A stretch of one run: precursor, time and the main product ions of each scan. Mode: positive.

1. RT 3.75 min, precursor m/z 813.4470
813.445 100
425.213 4
427.190 4
413.213 3
810.429 2
215.126 2
443.164 2
425.245 2
811.451 2
810.496 2

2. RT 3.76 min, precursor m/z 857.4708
857.472 100
853.506 2
855.468 2
215.131 2
854.517 2
413.210 1
465.243 1
449.219 1
836.500 1
853.457 1

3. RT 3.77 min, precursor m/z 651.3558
651.356 100
649.357 4
184.075 4
648.402 2
463.257 2
648.332 2
421.224 2
215.129 2
649.273 2
111.083 2

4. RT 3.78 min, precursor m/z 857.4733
857.471 100
855.442 3
854.512 2
467.268 2
853.512 2
465.254 2
215.127 2
271.100 1
471.194 1
491.265 1

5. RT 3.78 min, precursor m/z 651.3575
651.356 100
184.075 9
649.351 8
649.296 4
648.341 3
631.370 3
151.039 2
635.400 2
325.199 2
599.350 2

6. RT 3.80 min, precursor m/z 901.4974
901.498 100
897.545 5
898.540 2
215.129 2
899.518 1
899.462 1
535.318 1
259.159 1
133.087 1
880.502 1

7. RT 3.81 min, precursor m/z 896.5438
215.128 100
896.538 89
133.087 36
893.434 23
259.157 23
507.262 18
303.180 16
467.260 14
894.463 14
87.042 13

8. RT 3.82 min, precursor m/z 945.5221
945.526 100
941.585 3
942.571 3
215.127 2
133.081 1
183.101 1
453.238 1
757.427 1
942.496 1
551.295 1

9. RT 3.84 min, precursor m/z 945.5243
945.524 100
941.567 4
215.130 4
942.573 2
757.423 2
943.513 2
941.501 2
134.092 1
379.201 1
499.263 1

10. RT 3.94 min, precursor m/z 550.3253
547.305 100
215.128 76
548.305 48
133.084 42
530.297 33
177.115 28
89.062 28
189.112 23
199.135 22
184.070 21

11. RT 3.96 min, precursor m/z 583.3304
581.370 100
215.128 55
580.353 26
574.325 24
581.292 21
580.299 18
197.120 13
89.061 11
199.132 10
465.278 9

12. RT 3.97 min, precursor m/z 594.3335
591.324 100
215.126 81
592.327 50
133.087 43
89.061 30
177.112 30
591.832 22
199.133 21
574.325 17
577.334 15

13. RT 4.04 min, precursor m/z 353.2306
353.228 100
351.213 11
125.093 2
351.259 2
169.086 2
177.091 2
123.043 2
149.131 1
101.055 1
187.077 1

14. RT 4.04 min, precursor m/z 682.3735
679.385 100
353.230 90
682.371 80
680.387 52
679.886 30
215.128 25
671.385 18
184.077 16
680.336 15
145.086 15

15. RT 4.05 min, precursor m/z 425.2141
425.214 100
423.236 52
423.197 30
143.109 21
95.084 13
167.104 12
209.151 11
269.174 11
387.262 10
153.091 10

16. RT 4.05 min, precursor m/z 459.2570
459.255 100
443.269 27
457.236 26
441.243 20
245.141 15
187.112 13
169.021 12
183.139 12
425.260 12
217.135 11

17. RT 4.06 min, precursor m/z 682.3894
679.385 100
215.125 48
680.397 43
353.231 33
349.191 21
177.113 20
133.086 17
221.138 15
211.132 14
354.224 14

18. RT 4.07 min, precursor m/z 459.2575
459.253 100
443.263 31
457.268 27
439.263 21
457.241 18
227.126 16
196.103 14
181.121 13
107.087 12
301.083 12

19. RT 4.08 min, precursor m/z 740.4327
184.074 100
740.429 60
737.385 23
738.439 20
738.410 17
185.072 11
736.397 10
738.342 10
409.113 9
89.060 9

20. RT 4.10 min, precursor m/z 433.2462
245.138 100
227.127 60
415.231 36
397.223 24
125.096 18
171.102 15
189.111 11
246.141 9
97.101 9
416.234 8

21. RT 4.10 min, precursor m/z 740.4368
184.074 100
740.434 33
737.426 16
471.184 14
738.427 12
125.002 10
151.076 9
255.094 8
351.236 8
133.085 7

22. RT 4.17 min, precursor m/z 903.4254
471.190 100
472.195 21
903.425 11
301.096 10
227.060 7
245.066 6
263.079 6
319.104 5
455.225 4
473.192 4

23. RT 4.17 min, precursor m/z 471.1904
471.189 100
245.071 46
301.098 25
227.130 16
455.226 16
227.046 16
469.280 15
149.099 14
209.046 14
121.100 10

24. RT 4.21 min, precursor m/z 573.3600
573.361 100
571.307 12
215.129 5
125.096 5
197.116 4
555.289 4
133.085 4
571.817 4
570.325 4
245.141 3

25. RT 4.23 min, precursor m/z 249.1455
249.144 100
115.113 13
184.146 9
190.113 8
202.104 8
230.149 7
166.096 7
122.069 7
195.054 7
209.063 7

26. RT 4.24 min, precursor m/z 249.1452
249.145 100
175.083 12
152.036 9
167.092 8
236.115 8
228.098 8
232.167 8
228.119 7
191.103 7
188.117 7

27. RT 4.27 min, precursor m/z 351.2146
351.214 100
349.199 33
335.181 5
139.113 5
147.114 4
203.109 4
301.226 4
81.031 3
295.144 3
283.169 3

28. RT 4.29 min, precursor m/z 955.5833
955.584 100
953.547 10
519.299 7
953.502 6
285.103 5
951.531 5
952.468 5
946.427 5
798.435 5
549.294 5

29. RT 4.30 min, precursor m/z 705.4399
705.437 100
703.391 14
703.319 6
227.079 4
684.314 4
702.377 4
349.200 4
393.267 4
369.204 4
702.904 4

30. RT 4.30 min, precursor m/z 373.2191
373.217 100
355.239 17
199.135 14
337.235 11
321.121 11
97.104 11
233.843 10
180.109 10
371.242 10
271.004 9

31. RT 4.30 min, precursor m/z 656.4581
653.359 100
239.163 97
654.342 84
89.059 76
184.074 68
199.136 64
656.466 61
463.282 50
227.131 44
245.072 44

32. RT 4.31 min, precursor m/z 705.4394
705.438 100
703.417 9
703.350 4
702.373 4
167.070 3
199.130 3
349.200 3
89.062 3
702.512 3
153.087 2

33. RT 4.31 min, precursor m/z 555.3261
555.321 100
552.320 67
184.072 59
553.335 45
553.258 36
125.099 25
539.349 17
401.221 16
199.128 15
181.122 14

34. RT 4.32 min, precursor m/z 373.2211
373.220 100
109.104 10
199.132 10
371.236 9
123.080 9
210.220 7
123.043 6
371.259 6
134.098 5
292.186 5

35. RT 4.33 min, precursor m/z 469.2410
469.241 100
467.227 44
225.114 12
466.246 12
199.134 8
147.088 7
189.112 7
281.137 7
123.041 6
273.187 6

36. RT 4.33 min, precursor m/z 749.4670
749.467 100
747.407 21
747.443 13
746.417 11
419.241 6
421.192 4
711.385 4
335.153 4
433.258 4
125.097 4

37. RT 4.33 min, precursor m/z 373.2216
373.218 100
229.146 28
371.244 26
371.194 13
292.109 11
177.062 9
353.228 8
79.051 8
161.088 8
109.100 8

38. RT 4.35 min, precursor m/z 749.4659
749.464 100
747.416 12
746.400 12
184.071 11
591.329 6
747.897 6
199.133 5
263.080 5
307.152 5
429.704 5

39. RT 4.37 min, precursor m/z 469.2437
469.242 100
467.223 28
467.263 23
466.246 10
123.079 8
121.064 7
125.095 7
199.128 6
435.284 6
169.088 6

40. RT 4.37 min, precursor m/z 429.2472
429.244 100
427.223 40
427.263 23
149.094 17
413.252 16
395.276 16
139.109 16
231.179 16
411.224 16
233.117 13

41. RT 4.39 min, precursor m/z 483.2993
483.293 100
481.240 37
481.289 21
469.243 15
227.125 14
99.045 12
249.146 11
383.197 11
125.097 11
235.128 11

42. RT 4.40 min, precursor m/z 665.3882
665.392 100
662.378 36
663.398 30
662.876 23
663.866 18
133.084 17
433.216 15
251.133 13
369.196 11
351.181 9

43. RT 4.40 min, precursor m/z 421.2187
421.224 100
419.242 65
419.210 28
211.094 15
233.117 12
109.101 12
387.254 12
383.271 9
233.100 9
259.059 8

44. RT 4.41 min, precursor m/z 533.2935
533.300 100
515.285 32
531.277 31
530.282 22
231.121 17
415.234 16
245.136 16
497.269 16
215.128 15
187.128 15

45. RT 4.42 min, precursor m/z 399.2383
399.240 100
211.132 25
381.232 23
397.213 19
381.258 17
227.134 17
107.088 16
217.153 14
189.111 14
306.144 14

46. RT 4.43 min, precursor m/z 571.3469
571.344 100
569.325 31
569.255 25
227.128 11
153.090 9
537.362 9
157.085 8
245.136 7
568.281 7
143.107 7

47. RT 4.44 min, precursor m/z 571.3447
571.344 100
569.258 27
569.295 25
568.306 15
133.085 10
169.084 9
215.128 9
143.108 8
199.134 8
533.314 8

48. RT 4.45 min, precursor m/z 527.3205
527.317 100
525.302 13
525.269 12
133.087 8
109.101 7
524.328 7
227.156 6
509.289 6
113.095 6
227.111 6

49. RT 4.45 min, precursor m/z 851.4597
851.465 100
849.450 28
848.420 16
847.490 14
215.125 13
263.081 12
235.170 10
456.232 9
364.180 8
848.337 7

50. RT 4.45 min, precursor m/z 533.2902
531.296 100
89.061 92
125.097 73
515.278 71
119.086 66
355.218 63
415.227 61
387.234 60
419.240 60
515.324 60

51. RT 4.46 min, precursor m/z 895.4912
895.489 100
893.457 10
891.515 8
892.501 8
893.541 8
215.126 7
351.198 6
585.224 6
535.279 6
481.236 6

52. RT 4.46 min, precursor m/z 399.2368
399.240 100
209.115 32
227.132 31
379.248 25
397.250 24
211.125 15
364.280 15
125.093 15
163.134 15
165.089 14

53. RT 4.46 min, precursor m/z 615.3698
615.374 100
613.324 93
612.330 33
215.129 26
612.283 22
201.113 20
175.116 19
227.125 17
613.837 17
411.200 16

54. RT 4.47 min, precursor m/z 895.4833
895.488 100
891.549 8
892.519 7
891.463 6
893.506 6
893.422 6
707.369 3
596.322 3
597.281 3
455.203 3

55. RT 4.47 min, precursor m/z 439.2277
439.231 100
437.254 14
436.274 12
312.131 10
437.216 10
437.726 10
151.115 8
156.007 8
153.095 7
279.156 6

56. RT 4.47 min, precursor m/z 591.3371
589.333 100
227.129 88
245.137 86
177.117 41
215.130 39
81.068 37
574.316 33
125.095 30
555.332 30
588.334 30

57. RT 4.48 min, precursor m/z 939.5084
939.512 100
937.561 8
937.473 6
935.545 6
936.563 6
549.262 6
451.260 5
251.130 5
303.180 5
215.121 5

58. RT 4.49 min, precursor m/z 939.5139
939.514 100
937.510 10
751.411 5
935.533 5
215.122 4
533.289 4
215.139 4
477.242 4
133.087 3
936.623 3

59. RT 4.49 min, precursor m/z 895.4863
895.490 100
893.483 10
145.030 4
509.235 4
433.284 4
891.494 4
439.257 4
227.133 4
891.533 4
137.079 4

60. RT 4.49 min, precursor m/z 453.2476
453.246 100
451.269 55
451.230 22
227.131 15
389.225 12
123.080 9
177.093 8
139.077 8
209.111 7
124.095 7

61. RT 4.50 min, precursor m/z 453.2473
453.245 100
451.267 31
227.125 8
99.045 5
111.085 5
265.142 4
209.115 4
245.136 4
191.103 4
279.147 4

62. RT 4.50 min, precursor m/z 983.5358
983.542 100
979.578 8
215.129 4
133.082 3
981.519 3
563.380 3
216.133 3
980.596 3
387.136 3
519.300 3

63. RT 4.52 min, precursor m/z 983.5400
983.540 100
980.518 6
215.128 5
216.127 4
979.580 4
979.508 4
981.567 4
979.630 3
529.343 3
565.364 3

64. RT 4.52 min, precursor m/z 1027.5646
1027.566 100
1023.601 9
1025.606 8
529.348 4
1023.547 4
216.132 3
1025.543 3
259.152 3
215.124 3
537.320 3

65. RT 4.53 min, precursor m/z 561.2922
559.325 100
213.111 73
387.204 72
227.130 70
125.097 64
401.219 52
543.273 50
525.276 49
215.133 47
373.188 39

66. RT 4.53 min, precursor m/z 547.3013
547.296 100
215.127 44
545.308 31
544.791 25
544.272 22
347.207 21
453.265 19
199.133 16
415.232 16
89.057 16

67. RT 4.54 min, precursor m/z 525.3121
523.285 100
523.253 73
215.128 72
522.772 41
522.296 40
125.097 35
147.116 30
143.101 29
133.087 24
181.087 23

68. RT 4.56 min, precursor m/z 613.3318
613.330 100
215.127 47
611.303 31
610.826 20
610.326 18
593.341 10
415.232 9
171.103 9
125.095 8
167.067 8

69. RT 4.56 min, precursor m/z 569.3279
215.126 100
566.379 58
567.310 55
567.278 53
125.096 43
567.380 35
566.299 28
177.055 24
303.181 23
566.338 23

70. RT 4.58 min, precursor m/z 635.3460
635.346 100
215.126 56
633.364 49
632.341 15
632.844 14
97.100 12
189.113 11
259.150 9
387.238 9
540.304 9

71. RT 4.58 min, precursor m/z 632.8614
215.127 100
630.374 29
133.087 26
629.327 25
632.859 25
189.114 24
216.132 23
631.321 23
227.129 23
624.848 19

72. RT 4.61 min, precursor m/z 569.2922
569.294 100
566.376 19
567.317 15
567.368 12
215.131 10
171.101 8
566.315 7
395.205 6
125.097 6
309.158 5

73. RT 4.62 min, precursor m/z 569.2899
569.294 100
566.375 27
567.313 24
566.299 10
171.136 7
215.123 7
517.311 5
167.106 5
185.122 5
181.125 4

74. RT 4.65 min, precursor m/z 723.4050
721.407 100
723.396 82
215.119 56
720.393 37
184.074 33
720.911 31
720.439 22
721.886 22
523.313 19
517.272 18

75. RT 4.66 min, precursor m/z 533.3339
184.074 100
515.317 58
373.221 52
531.294 50
345.225 28
518.314 24
355.212 20
231.123 19
388.241 19
531.367 19

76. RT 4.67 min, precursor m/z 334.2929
334.295 100
279.231 10
255.129 10
298.158 10
223.097 9
97.102 9
327.162 8
222.156 8
219.211 8
242.247 8

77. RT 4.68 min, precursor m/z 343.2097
343.209 100
295.230 7
155.110 6
341.260 6
111.044 6
237.096 5
173.064 5
177.165 5
267.087 5
127.112 5

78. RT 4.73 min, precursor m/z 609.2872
609.287 100
607.328 23
423.209 13
227.132 10
215.127 10
606.854 9
606.354 7
435.200 7
89.062 7
189.109 7

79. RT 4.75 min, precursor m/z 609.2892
609.289 100
607.338 23
423.198 16
421.187 9
606.328 9
215.129 9
227.133 7
165.089 6
589.353 6
605.388 5

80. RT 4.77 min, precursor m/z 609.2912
609.289 100
607.355 20
606.334 17
421.182 10
125.095 7
283.147 7
248.122 6
215.141 6
590.327 6
606.401 6

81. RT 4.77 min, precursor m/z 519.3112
519.316 100
517.280 22
517.313 22
359.241 12
517.781 6
217.142 6
199.132 5
171.137 5
363.216 4
516.294 4

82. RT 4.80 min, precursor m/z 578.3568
575.325 100
576.325 65
373.221 59
227.129 59
401.220 53
543.316 49
245.141 34
525.307 33
363.216 32
576.386 32

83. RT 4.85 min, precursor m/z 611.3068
611.303 100
609.321 12
423.201 9
437.208 6
424.207 6
607.846 5
199.135 5
608.311 5
608.358 4
125.098 4

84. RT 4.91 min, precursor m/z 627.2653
624.306 100
625.316 64
627.264 58
624.037 48
436.201 20
439.166 20
227.128 19
625.377 17
89.062 13
623.305 13

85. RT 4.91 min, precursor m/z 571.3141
569.328 100
245.138 26
227.130 22
555.322 19
125.094 17
553.319 15
133.088 13
213.110 12
89.059 11
568.298 10

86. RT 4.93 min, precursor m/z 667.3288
667.330 100
665.355 54
215.127 36
665.405 29
664.380 22
184.074 21
227.130 17
335.222 16
189.122 15
493.243 13

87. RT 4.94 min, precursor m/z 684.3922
684.395 100
681.347 69
682.355 62
682.422 26
177.110 22
171.105 22
257.133 20
674.391 18
165.093 16
202.116 16

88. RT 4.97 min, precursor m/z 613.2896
613.293 100
611.321 80
425.186 36
227.124 36
245.066 30
215.129 22
610.341 22
610.298 21
453.180 21
439.198 17

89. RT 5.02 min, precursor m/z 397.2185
397.219 100
147.116 10
322.171 9
227.126 7
359.026 7
377.265 7
191.141 7
336.237 7
395.240 7
191.100 7

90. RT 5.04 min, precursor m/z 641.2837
641.282 100
639.343 41
453.180 29
227.126 19
245.074 14
454.185 11
263.080 11
295.226 9
227.059 8
228.131 8

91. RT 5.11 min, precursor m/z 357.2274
357.230 100
355.267 21
175.097 16
135.116 13
111.079 12
125.096 11
95.088 10
197.119 10
113.026 9
139.077 9

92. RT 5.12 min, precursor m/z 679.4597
679.461 100
677.354 46
677.433 30
227.126 22
676.373 21
184.076 18
677.307 14
659.379 14
189.113 13
125.094 13

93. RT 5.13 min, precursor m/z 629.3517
626.328 100
627.339 71
629.357 49
227.132 36
215.126 33
611.349 32
125.096 29
199.131 24
369.228 24
625.337 20

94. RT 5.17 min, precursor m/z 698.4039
695.380 100
698.395 75
215.126 62
696.384 44
695.309 34
383.241 31
161.096 22
177.110 21
228.129 21
251.166 21

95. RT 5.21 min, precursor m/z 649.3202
649.319 100
647.399 23
646.404 17
647.348 17
646.350 12
249.107 12
647.292 11
215.123 11
475.222 11
335.223 11

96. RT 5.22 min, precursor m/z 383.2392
383.241 100
368.319 42
193.120 34
365.228 25
366.238 16
373.181 12
366.326 11
372.199 10
183.098 10
381.265 9

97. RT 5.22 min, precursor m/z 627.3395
625.325 100
624.037 63
227.126 34
609.324 32
625.044 24
624.856 23
611.348 20
624.362 20
383.211 14
133.086 14

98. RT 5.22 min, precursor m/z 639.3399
639.337 100
637.367 21
637.331 18
636.384 12
451.228 12
227.127 11
636.892 8
211.096 6
199.133 6
147.082 6

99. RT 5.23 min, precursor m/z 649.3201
649.320 100
646.419 15
647.353 14
647.339 14
646.358 14
647.405 10
215.128 9
335.218 8
645.419 7
159.117 6

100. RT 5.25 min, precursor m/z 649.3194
649.320 100
647.391 52
227.128 41
646.425 34
646.372 29
89.062 24
323.257 23
629.343 22
645.859 21
298.149 19

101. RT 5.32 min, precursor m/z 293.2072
293.209 100
206.128 10
163.107 9
275.198 8
277.096 8
137.138 8
259.188 8
91.056 7
94.073 7
286.146 7

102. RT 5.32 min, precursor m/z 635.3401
635.341 100
632.357 32
633.367 22
633.423 16
133.086 13
339.254 12
249.110 11
199.135 10
632.867 9
318.309 9

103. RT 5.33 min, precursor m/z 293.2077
293.212 100
255.142 12
291.193 12
277.209 10
133.102 9
207.018 9
148.065 9
259.166 9
165.164 8
123.117 8

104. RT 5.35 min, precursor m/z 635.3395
635.344 100
633.359 40
632.350 28
633.404 27
632.385 18
447.235 16
632.864 16
133.086 13
614.360 12
409.224 11

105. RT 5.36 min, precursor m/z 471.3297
471.329 100
405.159 23
468.341 16
428.182 14
469.284 12
285.185 11
469.306 10
155.146 9
109.104 8
123.114 8

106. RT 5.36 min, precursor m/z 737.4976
737.499 100
735.422 47
735.465 39
734.424 16
411.240 16
734.386 14
733.910 13
721.431 12
734.456 12
199.137 11

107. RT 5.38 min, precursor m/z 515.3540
515.357 100
513.343 11
512.341 10
89.060 8
225.120 7
203.143 6
325.219 5
151.111 5
81.069 4
177.122 4

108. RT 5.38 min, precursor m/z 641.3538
227.129 100
623.347 62
397.223 44
639.364 41
209.117 34
641.354 32
638.363 31
163.111 30
415.236 24
189.111 23

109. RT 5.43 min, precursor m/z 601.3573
415.232 100
601.363 68
583.352 60
397.219 55
227.127 54
413.256 49
599.357 46
325.277 43
215.125 35
598.354 34

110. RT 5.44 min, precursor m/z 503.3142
503.314 100
501.286 28
501.336 17
125.104 14
233.130 14
469.298 11
459.342 11
121.066 10
501.795 10
109.063 9

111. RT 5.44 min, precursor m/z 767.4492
767.450 100
764.465 47
765.435 46
764.426 34
763.420 33
765.492 23
764.943 20
763.952 16
763.487 13
177.111 13

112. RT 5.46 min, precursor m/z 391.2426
391.245 100
97.062 15
389.673 15
199.162 12
373.275 11
389.244 11
114.107 10
240.764 10
299.264 9
192.164 9

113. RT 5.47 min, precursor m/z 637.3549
635.376 100
637.355 70
215.128 25
89.060 24
634.347 24
634.377 23
617.361 18
437.215 17
245.073 17
291.200 17

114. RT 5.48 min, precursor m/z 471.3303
471.330 100
469.311 39
387.145 8
405.164 8
121.098 7
267.152 7
201.128 6
323.258 6
453.338 5
319.160 5

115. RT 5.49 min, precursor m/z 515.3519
515.355 100
513.337 30
512.336 11
196.102 4
513.244 4
227.116 3
259.104 3
512.391 3
263.180 3
153.090 3

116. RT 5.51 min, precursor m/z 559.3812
559.380 100
557.366 41
557.322 18
556.350 9
321.242 7
357.207 7
227.132 7
303.144 7
87.043 6
523.350 6

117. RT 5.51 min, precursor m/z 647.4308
647.435 100
645.395 37
644.382 15
259.166 14
627.418 13
644.423 13
645.873 9
173.117 8
317.168 8
190.128 8

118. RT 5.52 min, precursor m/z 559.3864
559.381 100
557.372 21
557.316 10
541.310 7
227.131 7
143.108 7
217.145 6
556.305 5
245.134 5
205.123 5
